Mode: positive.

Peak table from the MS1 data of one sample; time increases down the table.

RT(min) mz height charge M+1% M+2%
15.87 702.675 3.2e1 - - -
15.87 547.508 2.1e1 - - -
15.87 165.995 1.8e1 - - -
15.88 607.603 4.7e1 - - -
15.88 512.521 4.2e1 - - -
15.88 565.563 4.1e1 - - -
15.88 581.582 3.7e1 - - -
15.88 520.491 3.5e1 - - -
15.88 651.655 3.1e1 - - -
15.88 706.512 2.0e1 - - -
15.89 567.568 3.9e1 - - -
15.89 525.529 3.2e1 - - -
15.89 586.544 3.0e1 - - -
15.89 677.672 2.6e1 - - -
15.89 668.612 2.4e1 - - -
15.89 518.468 2.1e1 - - -
15.89 724.698 1.7e1 - - -
15.90 594.597 7.6e1 - - -
15.90 380.217 7.3e1 - - -
15.90 562.545 5.0e1 - - -
15.90 339.188 4.7e1 - - -
15.90 588.560 4.6e1 - - -
15.90 644.618 4.3e1 - - -
15.90 662.672 3.8e1 - - -
15.90 647.637 3.6e1 - - -
15.90 600.419 2.6e1 - - -
15.90 341.189 2.1e1 - - -
15.91 737.490 3.9e1 - - -
15.91 381.224 3.7e1 - - -
15.91 617.430 3.2e1 - - -
15.91 549.517 3.0e1 - - -
15.91 601.550 2.5e1 - - -
15.91 691.672 2.0e1 - - -
15.91 545.493 1.7e1 - - -
15.91 606.604 6.6e1 - - -
15.91 550.540 6.1e1 - - -
15.91 610.630 5.0e1 - - -
15.91 522.502 4.6e1 - - -
15.91 674.660 3.8e1 - - -
15.91 672.635 3.6e1 - - -
15.91 526.543 3.4e1 - - -
15.91 535.500 3.4e1 - - -
15.91 223.992 3.1e1 - - -
15.91 498.513 2.7e1 - - -
15.91 284.919 2.4e1 - - -
15.92 602.567 5.6e1 - - -
15.92 593.583 4.6e1 - - -
15.92 558.494 2.5e1 - - -
15.92 627.567 2.0e1 - - -
15.93 650.657 5.5e1 1 46 -
15.93 616.587 4.3e1 - - -
15.93 666.694 3.2e1 - - -
15.93 686.671 2.6e1 - - -
15.93 718.719 2.1e1 - - -
15.94 554.565 6.1e1 - - -
15.94 576.551 6.0e1 - - -
15.94 582.598 5.3e1 - - -
15.94 646.632 4.7e1 - - -
15.94 664.673 4.6e1 - - -
15.94 563.530 3.2e1 - - -
15.95 578.569 7.5e1 - - -
15.95 813.527 6.5e1 - - -
15.95 538.545 6.1e1 - - -
15.95 674.669 3.8e1 - - -
15.95 675.655 2.4e1 - - -
15.96 590.571 6.3e1 - - -
15.96 631.606 2.6e1 - - -
15.96 145.959 2.6e1 - - -
15.96 511.501 1.7e1 - - -
15.96 636.650 5.9e1 - - -
15.96 647.624 3.4e1 - - -
15.96 537.526 3.3e1 - - -
15.96 611.483 3.2e1 - - -
15.96 706.714 3.1e1 - - -
15.96 186.988 2.9e1 - - -
15.96 716.699 2.4e1 - - -
15.96 339.350 2.2e1 - - -
15.97 580.586 6.7e1 - - -
15.97 608.622 6.3e1 - - -
15.97 596.618 5.9e1 - - -
15.97 616.597 4.6e1 - - -
15.97 658.627 3.9e1 - - -
15.97 141.989 3.3e1 - - -
15.97 612.651 2.1e1 - - -
15.97 136.024 1.8e1 - - -
15.98 678.690 4.9e1 - - -
15.98 567.572 3.9e1 - - -
15.98 645.603 2.7e1 - - -
15.98 659.620 2.5e1 - - -
15.98 611.634 2.4e1 - - -
15.98 542.569 2.4e1 - - -
15.98 694.702 2.3e1 - - -
15.98 527.543 2.0e1 - - -
15.98 451.297 1.9e1 - - -
15.98 142.996 1.8e1 - - -
15.99 638.664 4.8e1 - - -
15.99 565.556 4.2e1 - - -
15.99 577.556 4.2e1 - - -
15.99 644.613 3.9e1 - - -
15.99 689.670 3.6e1 - - -
15.99 181.126 2.9e1 - - -
15.99 570.605 2.3e1 - - -
15.99 627.578 2.1e1 - - -
15.99 245.888 1.9e1 - - -
15.99 112.094 1.7e1 - - -
16.00 618.441 4.9e1 - - -
16.00 664.683 4.0e1 1 55 -
16.00 600.561 3.9e1 - - -
16.00 534.512 3.5e1 - - -
16.00 616.435 3.5e1 - - -
16.00 489.345 2.1e1 - - -
16.01 228.199 6.2e1 - - -
16.01 665.406 5.7e1 - - -
16.01 633.425 5.7e1 - - -
16.01 615.412 3.8e1 - - -
16.01 603.573 3.7e1 - - -
16.01 656.613 3.2e1 - - -
16.01 435.296 2.8e1 - - -
16.01 691.697 2.3e1 - - -
16.01 715.205 1.8e1 - - -
16.02 663.661 3.0e1 - - -
16.02 632.433 2.8e1 - - -
16.02 528.544 2.1e1 - - -
16.02 141.986 3.8e1 - - -
16.02 539.543 3.0e1 - - -
16.03 566.565 7.5e1 - - -
16.03 439.270 5.6e1 - - -
16.03 275.279 5.3e1 - - -
16.03 421.266 4.7e1 - - -
16.03 607.604 4.4e1 - - -
16.03 551.541 3.7e1 - - -
16.03 182.194 3.0e1 - - -
16.03 541.565 2.2e1 - - -
16.03 927.247 2.0e1 - - -
16.03 718.736 2.0e1 - - -
16.04 608.607 6.2e1 - - -
16.04 522.510 4.2e1 - - -
16.04 520.497 3.0e1 - - -
16.04 561.517 2.3e1 - - -
16.05 578.568 7.2e1 - - -
16.05 332.299 6.0e1 - - -
16.05 536.522 5.3e1 - - -
16.05 596.610 4.5e1 - - -
16.05 200.169 4.3e1 - - -
16.05 676.686 3.9e1 - - -
16.05 635.626 3.8e1 - - -
16.05 901.572 3.6e1 - - -
16.05 687.661 2.8e1 - - -
16.05 702.709 2.7e1 - - -
16.05 569.584 2.6e1 - - -
16.05 103.959 2.1e1 - - -
16.05 240.235 1.6e1 - - -
16.06 621.620 5.5e1 - - -
16.06 581.585 3.8e1 - - -
16.06 510.498 3.7e1 - - -
16.06 534.503 3.3e1 - - -
16.06 623.640 2.8e1 - - -
16.07 588.548 4.4e1 - - -
16.07 540.557 4.3e1 - - -
16.07 586.525 3.2e1 - - -
16.07 555.574 2.8e1 - - -
16.07 663.464 2.6e1 - - -
16.07 566.575 7.3e1 - - -
16.07 628.582 3.9e1 - - -
16.07 625.651 2.1e1 - - -
16.08 564.562 6.0e1 - - -
16.08 652.669 4.3e1 - - -
16.08 589.558 3.2e1 - - -
16.08 651.672 3.0e1 - - -
16.08 694.699 2.9e1 - - -
16.08 223.997 2.9e1 - - -
16.08 811.516 2.3e1 1 81 -
16.09 610.632 4.5e1 - - -
16.09 243.890 4.2e1 - - -
16.09 548.522 4.1e1 - - -
16.09 651.661 4.1e1 - - -
16.09 523.502 3.2e1 - - -
16.09 563.544 2.7e1 - - -
16.09 643.608 2.5e1 - - -
16.09 357.270 2.3e1 - - -
16.09 693.699 1.7e1 - - -
16.10 592.591 7.6e1 - - -
16.10 632.616 6.1e1 - - -
16.10 662.654 4.8e1 - - -
16.10 690.686 3.6e1 - - -
16.10 698.675 2.2e1 - - -
16.10 715.687 1.6e1 - - -
16.11 618.607 5.7e1 - - -
16.11 609.613 3.7e1 - - -
16.11 577.545 3.6e1 - - -
16.11 512.523 3.6e1 - - -
16.11 688.683 3.6e1 - - -
16.11 182.197 3.3e1 - - -
16.11 498.501 2.6e1 - - -
16.12 634.632 6.5e1 - - -
16.12 674.655 4.9e1 1 54 -
16.12 650.649 4.7e1 - - -
16.12 678.682 3.7e1 - - -
16.12 551.529 3.4e1 - - -
16.12 702.696 2.7e1 - - -
16.12 569.595 2.6e1 - - -
16.12 556.579 2.1e1 - - -
16.12 710.652 2.1e1 - - -
16.13 636.640 5.8e1 - - -
16.13 662.664 5.2e1 - - -
16.13 540.551 4.9e1 - - -
16.13 579.571 4.1e1 - - -
16.13 574.536 3.5e1 - - -
16.13 526.546 3.0e1 - - -
16.13 546.508 2.8e1 - - -
16.13 673.626 2.6e1 - - -
16.13 445.332 2.2e1 - - -
16.13 580.587 7.2e1 - - -
16.13 666.677 3.7e1 - - -
16.13 663.651 3.5e1 - - -
16.13 661.641 3.3e1 - - -
16.13 601.429 2.5e1 - - -
16.13 663.472 2.2e1 - - -
16.13 618.431 1.7e1 - - -
16.14 552.554 7.2e1 - - -
16.14 642.588 3.7e1 - - -
16.14 539.537 3.3e1 - - -
16.15 566.568 7.3e1 - - -
16.15 649.640 3.0e1 - - -
16.15 720.726 2.3e1 - - -
16.15 665.441 2.1e1 - - -
16.15 186.986 2.0e1 - - -
16.15 506.463 1.9e1 - - -
16.16 610.628 5.2e1 - - -
16.16 605.582 4.8e1 - - -
16.16 182.965 2.8e1 - - -
16.16 598.634 2.3e1 - - -
16.16 685.644 2.2e1 - - -
16.16 703.680 2.1e1 - - -
16.16 528.427 2.0e1 - - -
16.16 112.090 1.8e1 - - -
16.17 596.618 4.7e1 - - -
16.17 577.562 3.5e1 - - -
16.17 668.630 3.5e1 - - -
16.17 510.500 3.2e1 - - -
16.17 555.579 2.3e1 - - -
16.17 223.991 1.9e1 - - -
16.18 592.586 7.4e1 - - -
16.18 538.536 6.1e1 - - -
16.18 632.613 5.7e1 - - -
16.18 554.566 5.5e1 - - -
16.18 604.590 5.4e1 - - -
16.18 243.892 3.3e1 - - -
16.18 103.960 2.6e1 - - -
16.18 709.476 2.3e1 - - -
16.18 612.655 2.1e1 - - -
16.18 622.631 6.5e1 - - -
16.18 301.300 5.3e1 - - -
16.18 672.638 5.1e1 - - -
16.18 633.616 4.6e1 - - -
16.18 671.640 4.5e1 - - -
16.18 562.532 4.2e1 - - -
16.18 599.411 3.7e1 - - -
16.18 358.307 3.2e1 - - -
16.18 706.736 2.8e1 - - -
16.18 704.696 2.6e1 - - -
16.18 284.192 2.2e1 - - -
16.19 538.543 5.8e1 - - -
16.19 250.185 5.4e1 - - -
16.19 662.652 4.7e1 - - -
16.19 649.654 3.4e1 - - -
16.19 548.516 3.3e1 - - -
16.19 537.525 3.1e1 - - -
16.19 670.628 2.7e1 - - -
16.19 585.511 2.0e1 - - -
16.20 616.581 4.5e1 - - -
16.20 631.600 4.0e1 - - -
16.20 565.560 3.9e1 - - -
16.20 600.554 3.6e1 - - -
16.20 371.284 2.3e1 - - -
16.20 407.335 2.2e1 - - -
16.21 642.594 3.5e1 - - -
16.21 569.581 3.1e1 - - -
16.21 413.269 2.6e1 - - -
16.21 683.640 2.0e1 - - -
16.22 604.584 6.6e1 - - -
16.22 524.520 4.9e1 - - -
16.22 661.649 3.1e1 - - -
16.22 613.531 3.0e1 - - -
16.22 484.484 2.3e1 - - -
16.23 590.565 5.9e1 - - -
16.23 562.541 5.8e1 1 53 -
16.23 630.603 5.7e1 - - -
16.23 635.635 4.3e1 - - -
16.23 182.198 3.6e1 - - -
16.23 574.543 3.2e1 - - -
16.23 532.487 3.1e1 - - -
16.23 746.737 2.0e1 - - -
16.23 391.292 1.9e1 - - -
16.24 576.551 5.3e1 - - -
16.24 676.668 4.3e1 - - -
16.24 141.001 3.1e1 - - -
16.24 696.672 3.1e1 - - -
16.24 702.683 2.2e1 - - -
16.24 599.550 2.2e1 - - -
16.24 480.453 1.8e1 - - -
16.24 568.582 6.5e1 - - -
16.24 632.622 5.1e1 - - -
16.24 146.983 3.7e1 - - -
16.24 537.512 2.9e1 - - -
16.24 689.668 2.7e1 - - -
16.24 668.608 2.5e1 - - -
16.24 545.480 2.0e1 - - -
16.25 650.659 5.4e1 - - -
16.25 609.610 3.9e1 - - -
16.25 643.594 2.7e1 - - -
16.25 145.962 2.0e1 - - -
16.25 669.608 1.9e1 - - -
16.25 497.484 1.8e1 - - -
16.26 634.159 5.8e1 - - -
16.26 643.209 3.2e1 - - -
16.26 313.246 2.9e1 - - -
16.26 659.633 2.8e1 - - -
16.26 708.746 1.9e1 - - -
16.26 223.995 1.7e1 - - -
16.27 577.554 3.7e1 - - -
16.27 644.219 2.4e1 - - -
16.27 385.300 2.2e1 - - -
16.27 703.689 1.8e1 - - -
16.28 594.602 7.2e1 - - -
16.28 648.644 6.1e1 - - -
16.28 593.589 4.1e1 - - -
16.28 445.308 2.5e1 - - -
16.28 639.649 2.4e1 - - -
16.28 677.673 2.1e1 - - -
16.29 634.632 6.4e1 - - -
16.29 600.544 3.5e1 - - -
16.29 496.481 3.2e1 - - -
16.29 512.528 3.1e1 - - -
16.29 539.539 3.0e1 - - -
16.29 529.433 2.3e1 - - -
16.29 597.624 2.2e1 - - -
16.29 528.421 2.1e1 - - -
16.29 511.510 1.8e1 - - -
16.29 619.591 4.4e1 - - -
16.29 637.637 3.7e1 - - -
16.29 528.558 2.1e1 - - -
16.29 112.087 2.1e1 - - -
16.30 660.653 5.0e1 - - -
16.30 644.607 4.6e1 - - -
16.30 522.498 3.6e1 - - -
16.30 443.333 2.3e1 - - -
16.30 273.170 2.2e1 - - -
16.30 527.535 1.7e1 - - -
16.30 482.406 1.6e1 - - -
16.31 337.336 5.3e1 - - -
16.31 610.618 5.2e1 - - -
16.31 567.565 3.9e1 - - -
16.31 692.696 3.6e1 - - -
16.31 563.530 3.5e1 - - -
16.31 569.581 2.9e1 - - -
16.31 521.468 2.5e1 - - -
16.31 669.598 2.1e1 - - -
16.31 112.092 2.1e1 - - -
16.32 618.600 6.9e1 - - -
16.32 552.559 6.4e1 - - -
16.32 632.614 6.2e1 - - -
16.32 606.286 6.1e1 - - -
16.32 662.665 4.7e1 - - -
16.32 686.652 3.5e1 - - -
16.32 663.654 3.3e1 - - -
16.32 385.305 2.7e1 - - -
16.32 545.485 2.5e1 - - -
16.32 511.499 2.2e1 - - -
16.32 102.131 1.9e1 - - -
16.33 652.678 3.6e1 - - -
16.33 672.622 3.2e1 - - -
16.33 517.439 1.8e1 - - -
16.34 606.594 6.9e1 - - -
16.34 684.653 3.4e1 - - -
16.34 534.495 3.3e1 - - -
16.34 508.493 3.0e1 - - -
16.34 671.628 2.9e1 - - -
16.34 570.592 2.6e1 - - -
16.34 556.457 2.2e1 - - -
16.35 578.569 6.8e1 - - -
16.35 638.645 5.1e1 - - -
16.35 538.531 4.7e1 - - -
16.35 607.603 4.6e1 - - -
16.35 581.583 4.4e1 - - -
16.35 603.559 4.1e1 - - -
16.35 182.197 3.3e1 - - -
16.35 720.710 2.8e1 - - -
16.35 355.281 2.1e1 - - -
16.35 608.613 7.2e1 - - -
16.35 596.608 5.8e1 - - -
16.35 146.986 4.6e1 - - -
16.35 585.521 2.9e1 - - -
16.35 583.609 2.7e1 - - -
16.35 555.577 2.1e1 - - -
16.35 519.474 1.9e1 - - -
16.35 683.630 1.9e1 - - -
16.35 658.510 1.8e1 - - -
16.35 250.184 1.6e1 - - -
16.35 486.494 1.6e1 - - -
